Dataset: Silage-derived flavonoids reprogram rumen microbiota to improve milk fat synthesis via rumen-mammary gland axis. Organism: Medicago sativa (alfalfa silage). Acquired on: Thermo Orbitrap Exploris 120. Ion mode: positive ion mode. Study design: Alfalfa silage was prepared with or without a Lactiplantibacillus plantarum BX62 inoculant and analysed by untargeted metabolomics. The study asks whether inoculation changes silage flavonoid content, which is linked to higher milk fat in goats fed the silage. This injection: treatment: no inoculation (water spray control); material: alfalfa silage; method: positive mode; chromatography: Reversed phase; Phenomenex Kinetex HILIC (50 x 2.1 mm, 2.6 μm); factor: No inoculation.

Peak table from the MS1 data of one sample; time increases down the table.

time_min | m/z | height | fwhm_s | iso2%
4.92 | 904.6929 | 3.6e6 | 3 | -
4.92 | 546.4039 | 3.0e6 | 3 | -
4.92 | 887.6665 | 2.7e6 | 3 | -
4.92 | 338.2685 | 2.5e6 | 7 | -
4.92 | 444.3362 | 2.3e6 | 4 | -
4.92 | 241.1949 | 1.6e6 | 3 | -
4.93 | 1029.5260 | 5.6e6 | 12 | -
4.93 | 370.2949 | 2.6e6 | 3 | -
4.93 | 425.2875 | 2.1e6 | 3 | -
4.93 | 554.9181 | 1.7e6 | 3 | -
4.93 | 909.6487 | 1.6e6 | 3 | -
4.93 | 1006.7611 | 1.4e6 | 3 | 38
4.93 | 433.2925 | 1.3e6 | 7 | -
4.94 | 597.4349 | 2.3e6 | 4 | -
4.94 | 420.3321 | 2.3e6 | 2 | -
4.94 | 503.8839 | 1.8e6 | 3 | -
4.94 | 403.3052 | 1.6e6 | 3 | -
4.94 | 286.2739 | 1.5e6 | 3 | -
4.94 | 444.3114 | 1.4e6 | 4 | -
4.94 | 552.2685 | 8.3e6 | 5 | -
4.94 | 384.3470 | 6.9e6 | 5 | -
4.94 | 607.2551 | 6.4e6 | 3 | -
4.94 | 694.5107 | 2.0e6 | 3 | -
4.94 | 392.3153 | 1.6e6 | 3 | -
4.94 | 605.9521 | 1.4e6 | 3 | -
4.94 | 648.4740 | 1.4e6 | 4 | -
4.94 | 171.1377 | 1.3e6 | 3 | -
4.95 | 381.2786 | 1.0e7 | 3 | -
4.95 | 567.4203 | 4.7e6 | 6 | -
4.95 | 602.5143 | 3.8e6 | 2 | -
4.95 | 446.3264 | 3.6e6 | 4 | -
4.95 | 482.4043 | 2.1e6 | 5 | -
4.95 | 487.3604 | 1.4e6 | 5 | -
4.95 | 397.2735 | 9.5e6 | 2 | -
4.95 | 441.3365 | 5.8e6 | 3 | 42
4.95 | 655.4384 | 1.9e6 | 3 | -
4.95 | 128.1432 | 1.9e6 | 37 | -
4.95 | 144.1018 | 1.7e6 | 41 | -
4.95 | 415.2994 | 1.5e6 | 3 | -
4.96 | 565.4039 | 3.3e6 | 5 | -
4.96 | 650.4832 | 2.9e6 | 3 | -
4.96 | 198.1850 | 2.8e6 | 3 | -
4.96 | 547.4350 | 2.6e6 | 3 | -
4.96 | 427.3571 | 2.4e6 | 4 | -
4.96 | 175.1479 | 1.5e6 | 8 | -
4.96 | 224.2006 | 1.4e6 | 3 | -
4.96 | 435.3466 | 1.3e6 | 5 | -
4.96 | 990.7512 | 1.3e6 | 4 | 32
4.96 | 428.3157 | 1.3e6 | 4 | -
4.96 | 196.1693 | 1.3e6 | 3 | -
4.96 | 74.0964 | 1.2e6 | 32 | -
4.97 | 945.7084 | 2.1e6 | 3 | -
4.97 | 210.1850 | 2.0e6 | 3 | -
4.97 | 184.1692 | 1.9e6 | 3 | -
4.97 | 473.8592 | 1.9e6 | 4 | -
4.97 | 481.8707 | 1.6e6 | 3 | -
4.97 | 392.3521 | 1.5e6 | 3 | -
4.97 | 616.4441 | 1.5e6 | 12 | -
4.97 | 583.9384 | 1.4e6 | 4 | -
4.97 | 425.3414 | 1.4e6 | 5 | -
4.97 | 967.6889 | 1.4e6 | 2 | -
4.97 | 541.4033 | 1.4e6 | 4 | -
4.97 | 466.4094 | 1.3e6 | 3 | -
4.97 | 633.4543 | 1.2e6 | 5 | -
4.97 | 370.3313 | 7.7e6 | 3 | -
4.97 | 85.0758 | 7.3e6 | 2 | -
4.97 | 366.2998 | 5.7e6 | 5 | -
4.97 | 342.2999 | 5.0e6 | 3 | -
4.97 | 524.3917 | 4.2e6 | 3 | -
4.97 | 141.1021 | 3.4e6 | 22 | -
4.97 | 74.0599 | 2.9e6 | 2 | -
4.97 | 606.4570 | 2.8e6 | 3 | -
4.97 | 962.7346 | 2.7e6 | 3 | 47
4.97 | 438.3787 | 2.6e6 | 4 | -
4.97 | 966.7507 | 2.2e6 | 4 | -
4.97 | 611.4110 | 2.2e6 | 3 | -
4.97 | 532.9053 | 2.1e6 | 3 | -
4.97 | 421.3518 | 1.9e6 | 3 | -
4.97 | 142.1225 | 1.3e6 | 3 | -
4.98 | 575.4262 | 2.8e6 | 3 | -
4.98 | 315.2524 | 2.5e6 | 3 | -
4.98 | 634.9733 | 1.4e6 | 3 | -
4.98 | 409.2740 | 1.2e6 | 2 | -
4.99 | 395.3155 | 4.8e6 | 3 | -
4.99 | 452.3364 | 4.3e6 | 3 | -
4.99 | 321.2786 | 3.9e6 | 2 | -
4.99 | 298.2737 | 2.6e6 | 3 | -
4.99 | 626.4607 | 1.9e6 | 3 | -
4.99 | 242.2475 | 1.8e6 | 3 | -
4.99 | 333.2785 | 9.0e6 | 3 | -
4.99 | 349.2728 | 8.6e6 | 3 | -
4.99 | 606.5450 | 7.2e6 | 2 | -
4.99 | 871.5726 | 3.7e6 | 10 | -
4.99 | 411.3103 | 3.7e6 | 2 | -
4.99 | 443.3514 | 3.0e6 | 2 | -
4.99 | 445.3678 | 2.0e6 | 4 | -
4.99 | 293.2473 | 1.6e6 | 3 | -
4.99 | 677.4886 | 1.5e6 | 4 | -
4.99 | 338.3417 | 1.5e6 | 19 | -
4.99 | 384.3105 | 1.5e6 | 3 | -
